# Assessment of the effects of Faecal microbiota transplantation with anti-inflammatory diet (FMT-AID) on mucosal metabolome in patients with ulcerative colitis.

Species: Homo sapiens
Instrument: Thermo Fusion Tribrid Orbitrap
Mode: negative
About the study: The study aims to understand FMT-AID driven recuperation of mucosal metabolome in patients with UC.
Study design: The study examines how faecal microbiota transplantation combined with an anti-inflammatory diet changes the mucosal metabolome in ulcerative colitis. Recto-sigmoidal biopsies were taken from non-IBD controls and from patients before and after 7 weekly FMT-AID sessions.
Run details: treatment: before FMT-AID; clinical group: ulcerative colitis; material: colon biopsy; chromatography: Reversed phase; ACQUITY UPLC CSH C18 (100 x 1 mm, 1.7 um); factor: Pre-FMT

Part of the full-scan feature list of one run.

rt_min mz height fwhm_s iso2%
9.46 353.1614 3.0e5 9 -
9.49 420.2518 5.9e7 7 3
9.49 374.2456 1.1e7 7 2
9.49 115.9207 3.9e6 11 -
9.49 410.2228 3.5e6 7 32
9.49 116.9283 3.1e6 37 -
9.49 437.2413 2.8e6 9 3
9.49 506.1975 2.3e6 11 4
9.49 131.9443 4.2e5 21 -
9.49 785.4760 4.0e5 5 -
9.49 492.1820 3.3e5 9 -
9.52 130.9442 3.8e6 16 3
9.52 187.1340 3.8e5 7 -
9.55 375.0533 4.1e5 5 -
9.55 311.1865 3.9e5 9 -
9.58 236.1058 1.3e6 7 -
9.58 361.1643 1.1e6 7 -
9.58 587.3606 7.8e5 5 -
9.58 221.1550 5.7e5 7 -
9.58 668.4301 4.6e5 5 -
9.58 220.1471 3.4e5 7 -
9.58 255.0798 3.3e5 7 -
9.61 293.1766 1.9e7 7 1
9.61 309.1716 2.7e6 7 -
9.61 239.1293 8.9e5 7 -
9.61 329.1533 4.0e5 7 30
9.64 333.2080 9.7e5 7 -
9.64 320.2239 4.7e5 7 -
9.67 405.2658 2.0e6 7 -
9.67 451.2715 1.6e6 7 -
9.67 243.1606 1.0e6 7 -
9.70 568.3637 2.9e6 14 5
9.70 116.9284 2.4e6 12 -
9.70 395.2450 1.6e6 7 -
9.70 591.3206 1.2e6 7 5
9.70 459.2038 1.1e6 7 -
9.70 379.2501 9.7e5 7 -
9.70 450.3003 6.5e5 12 -
9.70 449.1749 3.4e5 5 -
9.70 331.2498 3.0e5 7 -
9.73 115.9207 3.6e6 28 -
9.73 187.1342 2.0e6 7 -
9.73 453.2871 6.8e5 7 -
9.73 407.2816 5.8e5 7 -
9.73 227.1656 4.2e5 7 -
9.73 270.2081 3.4e5 5 -
9.76 327.2338 1.2e6 16 -
9.76 194.0825 9.4e5 7 -
9.76 507.2731 3.8e5 9 -
9.79 435.2516 2.8e7 7 4
9.79 471.2283 2.1e6 7 -
9.79 116.9286 1.8e6 7 -
9.79 473.2254 6.7e5 7 -
9.79 498.2473 5.5e5 7 -
9.79 291.1610 4.6e5 7 -
9.79 231.1606 4.1e5 11 -
9.82 315.2547 1.1e6 7 -
9.82 431.1859 4.7e5 7 -
9.82 215.1656 4.1e5 9 -
9.85 313.2391 1.1e6 9 -
9.85 433.2359 7.9e5 7 -
9.85 337.2392 3.1e5 9 -
9.88 480.3109 1.1e7 12 4
9.88 390.2410 1.4e6 7 -
9.88 267.1243 8.1e5 7 -
9.88 548.2985 5.4e5 12 4
9.88 257.1763 3.2e5 9 -
9.90 303.2335 2.2e7 12 2
9.90 335.2235 2.2e6 12 2
9.90 371.2211 8.5e5 14 -
9.90 267.1145 5.8e5 7 -
9.90 403.1591 5.6e5 12 -
9.90 464.3028 3.2e5 9 -
9.93 437.2916 1.6e6 7 -
9.93 459.2034 6.5e5 18 4
9.96 243.1967 2.9e5 9 -
9.99 266.1037 3.9e6 7 -
9.99 311.2227 2.0e6 7 -
10.02 277.1812 2.5e6 7 -
10.02 313.2386 1.4e6 9 -
10.02 215.1653 5.1e5 7 -
10.06 384.2761 1.5e6 7 -
10.06 279.2330 6.7e5 11 -
10.06 275.1656 2.9e5 7 -
10.06 374.2471 2.9e5 7 -
10.09 115.9207 2.9e6 9 -
10.09 279.1968 2.3e6 7 -
10.09 233.1548 1.6e6 7 -
10.11 483.3335 3.0e5 7 -
10.14 453.2865 3.2e6 9 4
10.14 407.2809 2.1e6 9 3
10.14 391.2862 7.3e5 7 -
10.14 437.2915 4.9e5 9 -
10.14 475.2684 4.4e5 11 -
10.14 343.2494 4.0e5 9 -
10.17 594.3787 3.1e5 12 5
10.20 448.3076 4.0e5 10 -
10.23 293.2126 8.1e5 7 -
10.23 281.2125 3.0e5 9 -
10.26 116.9283 1.8e6 14 -
10.29 317.2124 1.6e6 7 -
10.29 506.3259 6.5e5 10 4
10.32 747.5673 3.8e6 39 10
10.32 269.2125 1.2e6 9 1
10.32 524.3000 4.1e5 58 -
10.35 116.9283 2.0e6 25 -
10.35 554.4800 3.8e5 35 -
10.38 271.2281 2.1e6 11 -
10.38 481.3655 1.0e6 7 -
10.40 295.2283 1.5e7 7 1
10.40 363.2159 8.8e5 7 -
10.40 293.2128 7.4e5 9 -
10.40 389.2703 4.1e5 7 -
10.43 250.1451 9.8e5 7 -
10.43 307.2282 4.0e5 7 -
10.46 319.2283 3.3e7 7 2
10.46 387.2159 1.7e6 7 -
10.46 276.1607 1.2e6 7 -
10.46 301.2175 7.8e5 7 -
10.46 329.2488 5.9e5 9 -
10.46 856.7418 3.5e5 7 -
10.46 355.2050 3.1e5 7 -
10.49 343.2283 2.6e6 7 2
10.49 512.3002 1.2e6 7 -
10.49 498.2635 6.1e5 7 -
10.49 311.2229 4.3e5 11 -
10.52 424.2477 5.5e5 7 -
10.52 243.1967 3.2e5 7 -
10.58 297.2436 4.5e6 7 2
10.58 347.1720 9.0e5 7 -
10.61 321.2438 3.2e6 7 2
10.61 437.2917 2.8e6 9 4
10.61 391.2862 2.7e6 9 3
10.61 345.2440 2.5e6 9 2
10.61 459.2737 3.7e5 9 -
10.64 802.5623 4.0e5 18 12
10.67 538.3161 1.5e6 7 4
10.67 450.2636 1.3e6 9 3
10.67 551.3865 5.4e5 5 -
10.67 447.0929 3.2e5 7 -
10.70 464.3156 6.3e6 10 4
10.70 588.3319 1.4e6 14 5
10.70 492.3471 8.9e5 12 4
10.73 524.2796 2.9e6 9 3
10.73 305.2491 8.2e5 10 -
10.76 500.2795 1.2e7 7 5
10.76 255.2333 9.3e5 10 -
10.76 526.3159 6.0e5 9 -
10.76 317.2127 5.4e5 9 -
10.76 568.2670 4.5e5 7 -
10.76 355.1590 3.9e5 9 -
10.78 438.2636 1.1e6 10 3
10.78 329.2491 3.3e5 9 -
10.81 347.2598 3.0e6 10 2
10.81 711.4242 1.3e6 9 9
10.81 323.2597 7.8e5 9 -
10.81 435.2510 7.8e5 9 -
10.84 564.3319 4.1e6 7 5
10.84 297.2439 2.5e6 10 6
10.84 529.2817 8.3e5 7 5
10.87 299.2594 2.1e7 7 1
10.87 476.2793 5.2e6 9 3
10.87 367.2472 1.0e6 9 -
10.90 526.2950 4.5e6 9 4
10.90 116.9283 2.5e6 9 -
10.93 100.9335 2.6e6 21 -
10.93 599.5016 7.5e5 26 6
10.93 668.4578 7.2e5 33 11
10.96 582.5113 4.1e6 19 6
10.96 325.1847 3.1e6 114 4
10.96 283.2647 2.2e6 14 1
10.96 502.2950 2.1e6 9 4
10.96 312.1724 1.1e6 128 -
10.96 572.4827 1.0e6 23 26
10.96 466.3313 6.0e5 9 -
10.96 570.4671 5.7e5 12 21
10.96 464.2792 4.5e5 9 -
10.96 597.4861 4.1e5 12 -
10.96 666.4422 3.9e5 12 -
10.99 130.9441 3.6e6 19 -
10.99 116.9282 3.3e6 14 -
10.99 580.4960 2.1e6 12 -
10.99 383.1903 2.1e6 12 2
10.99 568.4959 8.0e5 12 7
10.99 434.2686 5.7e5 7 -
10.99 490.3314 5.2e5 9 -
10.99 305.2491 4.3e5 9 -
10.99 351.2524 4.2e5 9 -
11.02 495.3104 1.5e6 9 4
11.02 598.5064 3.4e5 10 -
11.05 540.3320 1.0e7 9 5
11.05 518.3628 1.7e6 12 4
11.05 608.3196 4.6e5 9 -
11.07 422.2688 6.6e5 9 -
11.10 452.2796 3.2e7 7 4
11.10 520.2670 3.1e5 8 -
11.13 100.9336 3.0e6 10 -
11.13 281.2491 1.7e6 10 -
11.13 381.1747 1.7e6 9 2
11.13 271.2284 1.6e6 7 -
